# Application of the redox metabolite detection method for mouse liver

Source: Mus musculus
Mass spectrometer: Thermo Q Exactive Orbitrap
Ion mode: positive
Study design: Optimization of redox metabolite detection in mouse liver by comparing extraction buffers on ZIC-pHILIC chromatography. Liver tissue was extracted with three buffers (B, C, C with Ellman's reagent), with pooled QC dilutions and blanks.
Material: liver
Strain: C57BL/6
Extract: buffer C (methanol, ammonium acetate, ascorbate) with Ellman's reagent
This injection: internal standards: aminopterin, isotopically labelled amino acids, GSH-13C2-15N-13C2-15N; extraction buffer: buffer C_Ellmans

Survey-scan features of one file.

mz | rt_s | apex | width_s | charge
237.170 | 790 | 2.5e4 | 15 | -
278.269 | 790 | 2.5e4 | 9 | -
157.134 | 790 | 2.5e4 | 13 | -
115.075 | 790 | 2.4e4 | 39 | -
277.179 | 790 | 2.1e4 | 13 | -
197.154 | 790 | 2.0e4 | 15 | -
226.904 | 790 | 1.9e4 | 13 | -
250.051 | 790 | 1.7e4 | 11 | -
98.984 | 793 | 4.1e4 | 28 | -
265.180 | 793 | 3.3e4 | 18 | -
212.986 | 793 | 3.1e4 | 37 | -
157.029 | 793 | 2.9e4 | 68 | -
493.350 | 793 | 2.8e4 | 37 | -
116.002 | 793 | 2.4e4 | 26 | -
171.959 | 793 | 2.2e4 | 11 | -
159.065 | 793 | 1.8e4 | 9 | -
170.118 | 793 | 1.8e4 | 9 | -
125.038 | 795 | 2.6e4 | 24 | -
74.099 | 795 | 2.3e4 | 9 | -
158.118 | 795 | 2.2e4 | 33 | -
336.310 | 795 | 2.1e4 | 26 | -
374.857 | 795 | 2.1e4 | 39 | -
686.200 | 795 | 1.8e4 | 9 | -
161.092 | 795 | 1.8e4 | 9 | -
164.067 | 797 | 1.1e5 | 521 | -
122.006 | 797 | 4.8e4 | 271 | -
357.249 | 797 | 3.7e4 | 24 | -
211.952 | 797 | 3.4e4 | 53 | -
521.381 | 797 | 2.9e4 | 39 | -
332.999 | 797 | 2.8e4 | 37 | -
372.066 | 797 | 2.8e4 | 35 | -
180.160 | 797 | 2.6e4 | 39 | -
155.118 | 797 | 2.6e4 | 11 | -
211.169 | 797 | 2.6e4 | 39 | -
260.912 | 797 | 2.5e4 | 147 | -
135.081 | 797 | 2.4e4 | 44 | -
417.040 | 797 | 2.4e4 | 15 | -
124.059 | 797 | 2.3e4 | 9 | -
223.096 | 797 | 2.1e4 | 28 | -
90.055 | 797 | 1.7e4 | 11 | -
180.102 | 797 | 1.7e4 | 9 | -
186.944 | 799 | 8.6e4 | 254 | -
96.957 | 799 | 7.0e4 | 383 | -
189.135 | 799 | 3.6e4 | 20 | -
144.102 | 799 | 3.1e4 | 48 | -
476.394 | 799 | 2.5e4 | 42 | -
118.065 | 799 | 2.3e4 | 15 | -
137.096 | 799 | 2.2e4 | 11 | -
570.456 | 799 | 2.1e4 | 11 | -
204.123 | 799 | 1.9e4 | 18 | -
126.066 | 799 | 1.7e4 | 15 | -
194.175 | 801 | 3.4e4 | 48 | -
358.980 | 801 | 2.5e4 | 22 | -
332.005 | 801 | 2.5e4 | 42 | -
362.211 | 801 | 2.5e4 | 20 | -
122.060 | 801 | 2.3e4 | 28 | -
179.064 | 801 | 2.2e4 | 15 | -
164.921 | 801 | 2.1e4 | 11 | -
460.269 | 801 | 1.9e4 | 15 | -
220.920 | 804 | 2.9e4 | 79 | -
280.105 | 804 | 2.4e4 | 70 | -
457.158 | 804 | 2.4e4 | 20 | -
122.096 | 804 | 1.9e4 | 11 | -
202.934 | 804 | 1.8e4 | 9 | -
162.132 | 804 | 1.8e4 | 9 | -
169.086 | 806 | 2.4e4 | 39 | -
173.118 | 806 | 1.9e4 | 18 | -
448.350 | 806 | 1.8e4 | 9 | -
157.086 | 806 | 1.8e4 | 11 | -
203.956 | 808 | 7.1e4 | 238 | -
465.377 | 808 | 2.3e4 | 33 | -
191.128 | 808 | 2.3e4 | 22 | -
240.142 | 808 | 2.2e4 | 9 | -
550.217 | 808 | 2.1e4 | 11 | -
224.084 | 808 | 1.9e4 | 11 | -
220.199 | 808 | 1.7e4 | 9 | -
213.185 | 808 | 1.7e4 | 9 | -
759.220 | 810 | 2.6e4 | 11 | -
157.134 | 810 | 2.5e4 | 18 | -
273.960 | 810 | 2.3e4 | 13 | -
164.136 | 810 | 2.0e4 | 35 | -
84.044 | 810 | 1.9e4 | 9 | -
200.201 | 810 | 1.8e4 | 24 | -
445.120 | 812 | 2.8e4 | 33 | -
309.227 | 812 | 1.9e4 | 9 | -
120.972 | 814 | 5.3e4 | 263 | -
128.071 | 814 | 2.6e4 | 26 | -
120.024 | 814 | 2.6e4 | 18 | -
120.044 | 814 | 2.5e4 | 37 | -
157.122 | 814 | 2.5e4 | 24 | -
187.133 | 814 | 2.4e4 | 85 | -
117.139 | 814 | 2.4e4 | 20 | -
185.154 | 814 | 2.2e4 | 18 | -
280.983 | 814 | 2.0e4 | 13 | -
181.122 | 814 | 1.8e4 | 11 | -
172.141 | 814 | 1.7e4 | 9 | -
342.139 | 817 | 5.8e4 | 9 | -
304.937 | 817 | 3.3e4 | 194 | 3
237.170 | 817 | 2.8e4 | 20 | -
448.290 | 817 | 2.6e4 | 15 | -
123.080 | 817 | 2.3e4 | 39 | -
133.097 | 817 | 1.9e4 | 24 | -
414.006 | 819 | 1.0e5 | 13 | -
179.064 | 819 | 3.5e4 | 9 | -
220.182 | 819 | 2.6e4 | 18 | -
125.038 | 819 | 2.4e4 | 13 | -
96.044 | 819 | 2.2e4 | 33 | -
131.086 | 819 | 2.1e4 | 20 | -
336.311 | 819 | 2.0e4 | 9 | -
183.138 | 819 | 1.9e4 | 9 | -
98.984 | 821 | 4.0e4 | 33 | -
261.121 | 821 | 2.8e4 | 93 | -
154.086 | 821 | 2.7e4 | 39 | -
251.070 | 821 | 2.6e4 | 11 | -
178.123 | 821 | 2.5e4 | 11 | -
141.066 | 821 | 2.3e4 | 20 | -
218.984 | 821 | 2.0e4 | 13 | -
435.300 | 823 | 3.1e4 | 13 | -
251.047 | 823 | 2.6e4 | 20 | -
142.086 | 823 | 2.3e4 | 26 | -
219.983 | 825 | 2.6e4 | 28 | -
183.102 | 825 | 2.5e4 | 21 | -
460.269 | 825 | 2.3e4 | 9 | -
340.882 | 825 | 2.3e4 | 9 | -
223.096 | 825 | 2.0e4 | 13 | -
202.934 | 825 | 2.0e4 | 13 | -
136.950 | 828 | 1.4e5 | 415 | -
197.009 | 828 | 3.5e4 | 226 | -
322.295 | 828 | 3.3e4 | 109 | -
445.120 | 828 | 3.0e4 | 9 | -
233.968 | 828 | 2.2e4 | 15 | -
185.117 | 828 | 2.1e4 | 13 | -
90.055 | 828 | 2.0e4 | 13 | -
159.065 | 828 | 2.0e4 | 15 | -
332.005 | 828 | 2.0e4 | 11 | -
72.081 | 828 | 1.9e4 | 26 | -
234.149 | 828 | 1.8e4 | 15 | -
185.092 | 830 | 2.5e4 | 26 | -
457.158 | 830 | 2.3e4 | 22 | -
437.345 | 830 | 2.3e4 | 9 | -
117.139 | 830 | 2.0e4 | 9 | -
374.857 | 830 | 1.9e4 | 9 | -
316.188 | 832 | 5.0e4 | 85 | -
177.091 | 832 | 2.8e4 | 18 | -
115.075 | 832 | 2.2e4 | 23 | -
100.024 | 832 | 1.7e4 | 9 | -
115.123 | 834 | 1.9e4 | 12 | -
293.174 | 834 | 1.9e4 | 15 | -
327.253 | 834 | 1.7e4 | 11 | -
521.381 | 836 | 3.5e4 | 42 | -
117.102 | 836 | 3.3e4 | 96 | -
374.063 | 836 | 3.1e4 | 35 | -
231.159 | 839 | 2.1e4 | 13 | -
193.123 | 839 | 2.0e4 | 11 | -
136.076 | 839 | 1.8e4 | 30 | -
139.050 | 841 | 6.1e4 | 64 | -
87.044 | 841 | 1.7e4 | 19 | -
414.006 | 842 | 8.2e4 | 13 | -
332.005 | 842 | 2.2e4 | 13 | -
327.253 | 842 | 1.8e4 | 9 | -
403.305 | 844 | 4.0e4 | 29 | -
331.016 | 844 | 3.0e4 | 22 | -
415.211 | 844 | 2.7e4 | 83 | -
234.149 | 844 | 1.9e4 | 23 | -
533.388 | 844 | 1.7e4 | 11 | -
209.075 | 845 | 3.1e4 | 21 | -
226.086 | 845 | 3.0e4 | 15 | -
297.041 | 845 | 2.9e4 | 9 | -
170.118 | 845 | 2.9e4 | 127 | -
265.044 | 845 | 2.2e4 | 14 | -
167.082 | 845 | 1.8e4 | 11 | -
266.915 | 845 | 1.7e4 | 10 | -
191.077 | 847 | 1.4e5 | 22 | -
169.095 | 847 | 8.0e4 | 21 | -
137.104 | 847 | 7.0e4 | 18 | -
714.645 | 847 | 5.5e4 | 8 | -
291.024 | 847 | 2.3e4 | 8 | -
157.086 | 847 | 2.1e4 | 8 | -
140.082 | 847 | 2.1e4 | 11 | -
267.113 | 848 | 4.4e4 | 19 | -
225.052 | 848 | 3.8e4 | 15 | -
148.025 | 848 | 3.0e4 | 174 | -
106.086 | 848 | 2.8e4 | 80 | -
251.047 | 850 | 2.7e4 | 83 | -
159.065 | 850 | 2.1e4 | 60 | -
155.127 | 851 | 1.4e5 | 22 | -
231.069 | 851 | 6.8e4 | 22 | -
266.079 | 851 | 3.9e4 | 22 | -
182.024 | 851 | 2.2e4 | 14 | -
200.201 | 851 | 2.0e4 | 12 | -
705.138 | 853 | 7.4e4 | 14 | -
129.102 | 853 | 6.0e4 | 19 | -
337.031 | 853 | 5.1e4 | 9 | -
98.984 | 853 | 4.3e4 | 32 | -
84.081 | 853 | 4.3e4 | 26 | -
249.067 | 853 | 2.6e4 | 15 | -
405.300 | 853 | 2.1e4 | 20 | -
251.070 | 853 | 2.1e4 | 31 | -
248.186 | 853 | 2.0e4 | 17 | -
193.159 | 853 | 1.9e4 | 17 | -
223.064 | 853 | 1.9e4 | 14 | -
163.112 | 853 | 1.7e4 | 15 | -
74.098 | 854 | 1.3e5 | 8 | -
476.395 | 854 | 1.3e5 | 6 | -
472.340 | 854 | 1.2e5 | 6 | -
125.107 | 854 | 1.1e5 | 6 | -
360.362 | 854 | 9.2e4 | 6 | -
333.334 | 854 | 8.9e4 | 6 | -
157.170 | 854 | 7.9e4 | 9 | -
415.042 | 854 | 7.8e4 | 6 | -
117.139 | 854 | 7.3e4 | 8 | -
126.055 | 854 | 7.1e4 | 457 | -
72.081 | 854 | 6.9e4 | 9 | -
121.040 | 854 | 5.7e4 | 8 | -
112.076 | 854 | 5.4e4 | 11 | -
129.139 | 854 | 5.3e4 | 11 | -
417.040 | 854 | 5.2e4 | 9 | -
304.300 | 854 | 4.8e4 | 7 | -
435.300 | 854 | 4.8e4 | 36 | -
488.300 | 854 | 4.4e4 | 45 | -
358.980 | 854 | 4.4e4 | 12 | -
214.180 | 854 | 4.3e4 | 9 | -
244.191 | 854 | 4.2e4 | 20 | -
185.092 | 854 | 3.7e4 | 20 | -
122.096 | 854 | 3.7e4 | 71 | -
664.462 | 854 | 3.6e4 | 23 | -
104.107 | 854 | 3.4e4 | 17 | -
465.376 | 854 | 3.4e4 | 53 | -
225.196 | 854 | 3.4e4 | 136 | -
300.201 | 854 | 3.2e4 | 11 | -
126.103 | 854 | 3.1e4 | 132 | -
512.415 | 854 | 3.0e4 | 28 | -
344.228 | 854 | 3.0e4 | 18 | -
237.170 | 854 | 3.0e4 | 294 | -
140.107 | 854 | 2.9e4 | 20 | -
116.002 | 854 | 2.8e4 | 29 | -
368.425 | 854 | 2.8e4 | 36 | -
119.040 | 854 | 2.8e4 | 35 | -
444.332 | 854 | 2.6e4 | 87 | -
166.086 | 854 | 2.6e4 | 37 | -
212.165 | 854 | 2.5e4 | 30 | -
570.457 | 854 | 2.5e4 | 32 | -
424.363 | 854 | 2.4e4 | 43 | -
358.201 | 854 | 2.2e4 | 15 | -
277.180 | 854 | 2.2e4 | 69 | -
96.044 | 854 | 2.2e4 | 43 | -
84.044 | 854 | 2.1e4 | 19 | -
153.139 | 854 | 1.7e4 | 14 | -
457.158 | 856 | 3.2e4 | 20 | -
220.178 | 856 | 2.8e4 | 50 | -
146.081 | 856 | 2.0e4 | 11 | -
213.185 | 856 | 1.9e4 | 44 | -
229.199 | 856 | 1.7e4 | 9 | -
221.138 | 856 | 1.6e4 | 7 | -
714.809 | 857 | 3.9e4 | 14 | -
278.269 | 857 | 2.8e4 | 94 | -
100.024 | 857 | 2.2e4 | 163 | -
291.253 | 857 | 2.2e4 | 18 | -
118.065 | 857 | 2.0e4 | 27 | -
201.160 | 857 | 1.7e4 | 18 | -
218.896 | 859 | 3.2e4 | 177 | -
217.107 | 859 | 2.9e4 | 128 | -
327.253 | 859 | 2.6e4 | 29 | -
314.147 | 859 | 2.1e4 | 33 | -
231.159 | 859 | 2.1e4 | 8 | -
191.128 | 859 | 1.9e4 | 31 | -
195.138 | 860 | 1.9e4 | 12 | -
125.038 | 862 | 2.6e4 | 18 | -
178.123 | 863 | 3.3e4 | 264 | -
136.112 | 863 | 2.0e4 | 35 | -
152.071 | 863 | 1.7e4 | 15 | -
220.925 | 863 | 1.7e4 | 14 | -
714.724 | 865 | 5.1e4 | 12 | -
708.487 | 865 | 2.4e4 | 12 | -
230.140 | 865 | 2.2e4 | 52 | -
241.059 | 865 | 1.8e4 | 15 | -
160.076 | 868 | 4.7e4 | 66 | -
195.974 | 868 | 3.4e4 | 139 | -
535.265 | 868 | 2.9e4 | 222 | -
312.167 | 868 | 2.4e4 | 78 | -
239.103 | 868 | 2.3e4 | 12 | -
336.310 | 868 | 2.2e4 | 29 | -
164.128 | 868 | 1.9e4 | 11 | -
294.206 | 868 | 1.9e4 | 11 | -
294.122 | 868 | 1.7e4 | 14 | -
394.352 | 869 | 2.9e4 | 101 | -
156.102 | 869 | 2.5e4 | 148 | -
173.117 | 869 | 2.4e4 | 20 | -
512.416 | 869 | 2.4e4 | 14 | -
452.880 | 869 | 2.2e4 | 30 | -
223.064 | 869 | 2.0e4 | 9 | -
364.136 | 869 | 2.0e4 | 12 | -
250.051 | 869 | 1.9e4 | 12 | -
468.389 | 871 | 4.0e4 | 57 | -
74.099 | 871 | 3.6e4 | 8 | -
405.300 | 871 | 2.4e4 | 21 | -
100.039 | 871 | 2.1e4 | 17 | -
203.223 | 871 | 1.9e4 | 75 | -
124.076 | 871 | 1.8e4 | 9 | -
262.165 | 871 | 1.7e4 | 14 | -
194.154 | 872 | 2.6e4 | 51 | -
202.069 | 872 | 2.6e4 | 35 | -
127.087 | 872 | 2.4e4 | 55 | -
297.058 | 872 | 1.8e4 | 24 | -
185.092 | 874 | 2.3e4 | 36 | -
249.206 | 874 | 1.7e4 | 9 | -
352.921 | 875 | 1.7e4 | 27 | -
422.338 | 877 | 2.7e4 | 12 | -
197.154 | 877 | 2.3e4 | 61 | -
309.227 | 877 | 1.7e4 | 9 | -
255.097 | 878 | 5.3e4 | 39 | -
449.366 | 878 | 2.7e4 | 86 | -
614.483 | 878 | 2.4e4 | 11 | -
125.038 | 878 | 2.2e4 | 14 | -
218.186 | 880 | 2.8e4 | 59 | -
550.217 | 880 | 2.8e4 | 51 | -
612.181 | 880 | 2.2e4 | 84 | -
124.059 | 880 | 2.1e4 | 45 | -
218.984 | 880 | 2.1e4 | 50 | -
111.055 | 880 | 1.8e4 | 11 | -
170.925 | 881 | 2.7e4 | 115 | -
184.130 | 881 | 2.3e4 | 20 | -
140.082 | 881 | 2.2e4 | 38 | -
163.112 | 881 | 2.0e4 | 30 | -
256.176 | 881 | 1.9e4 | 14 | -
146.081 | 881 | 1.9e4 | 6 | -
193.159 | 881 | 1.8e4 | 36 | -
556.441 | 881 | 1.7e4 | 23 | -
236.897 | 883 | 6.0e4 | 258 | -
98.984 | 883 | 4.5e4 | 9 | -
158.118 | 883 | 2.6e4 | 68 | -
154.098 | 883 | 2.0e4 | 11 | -
121.076 | 883 | 1.9e4 | 20 | -
238.898 | 883 | 1.8e4 | 36 | -
250.892 | 883 | 1.7e4 | 17 | -
153.139 | 883 | 1.7e4 | 26 | -
380.337 | 884 | 2.0e4 | 35 | -
163.079 | 884 | 1.8e4 | 11 | -
178.903 | 884 | 1.7e4 | 12 | -
184.124 | 886 | 8.2e4 | 26 | -
448.290 | 887 | 3.1e4 | 170 | -
126.091 | 887 | 2.7e4 | 66 | -
125.038 | 887 | 2.7e4 | 29 | -
159.149 | 887 | 2.0e4 | 41 | -
138.066 | 887 | 1.8e4 | 11 | -
208.133 | 887 | 1.8e4 | 20 | -
300.202 | 887 | 1.7e4 | 12 | -
191.128 | 889 | 2.4e4 | 256 | -
180.102 | 889 | 2.2e4 | 56 | -
90.055 | 889 | 1.9e4 | 29 | -
251.070 | 890 | 2.1e4 | 32 | -
759.220 | 890 | 2.0e4 | 80 | -
187.097 | 890 | 2.0e4 | 15 | -
340.882 | 890 | 1.7e4 | 20 | -
182.024 | 892 | 2.1e4 | 91 | -
424.363 | 892 | 2.1e4 | 30 | -
200.128 | 892 | 2.0e4 | 18 | -
221.138 | 892 | 1.9e4 | 17 | -
179.064 | 893 | 3.5e4 | 259 | -
166.098 | 893 | 2.9e4 | 255 | -
167.082 | 893 | 2.0e4 | 11 | -
266.915 | 893 | 1.9e4 | 21 | -
279.180 | 893 | 1.8e4 | 18 | -
164.921 | 893 | 1.7e4 | 12 | -
374.857 | 895 | 2.5e4 | 27 | -
197.117 | 895 | 1.7e4 | 24 | -
460.269 | 897 | 2.8e4 | 151 | -
89.071 | 897 | 2.2e4 | 27 | -
230.140 | 897 | 2.1e4 | 32 | -
234.134 | 897 | 1.8e4 | 33 | -
136.076 | 897 | 1.8e4 | 17 | -
291.253 | 897 | 1.7e4 | 12 | -
137.096 | 897 | 1.7e4 | 23 | -
241.059 | 897 | 1.7e4 | 32 | -
312.228 | 897 | 1.7e4 | 15 | -
405.300 | 898 | 2.2e4 | 103 | -
418.961 | 900 | 1.4e5 | 5 | -
440.943 | 900 | 5.2e4 | 8 | -
261.946 | 900 | 2.1e4 | 39 | -
111.117 | 900 | 1.8e4 | 17 | -
212.165 | 901 | 2.0e4 | 116 | -
512.415 | 901 | 2.0e4 | 45 | -
254.175 | 901 | 1.9e4 | 14 | -
437.345 | 903 | 2.6e4 | 81 | -
112.087 | 903 | 1.8e4 | 11 | -
247.227 | 904 | 2.3e4 | 44 | -
327.252 | 904 | 2.0e4 | 12 | -
88.112 | 904 | 1.9e4 | 29 | -
177.112 | 906 | 1.9e4 | 11 | -
378.874 | 906 | 1.9e4 | 14 | -
178.903 | 906 | 1.8e4 | 15 | -
173.154 | 907 | 3.0e4 | 123 | -
133.101 | 907 | 2.2e4 | 63 | -
148.061 | 907 | 2.2e4 | 60 | -
87.044 | 907 | 1.8e4 | 18 | -
121.076 | 907 | 1.8e4 | 15 | -
235.154 | 907 | 1.7e4 | 18 | -
230.175 | 907 | 1.7e4 | 11 | -
193.159 | 909 | 1.9e4 | 35 | -
165.091 | 909 | 1.8e4 | 17 | -
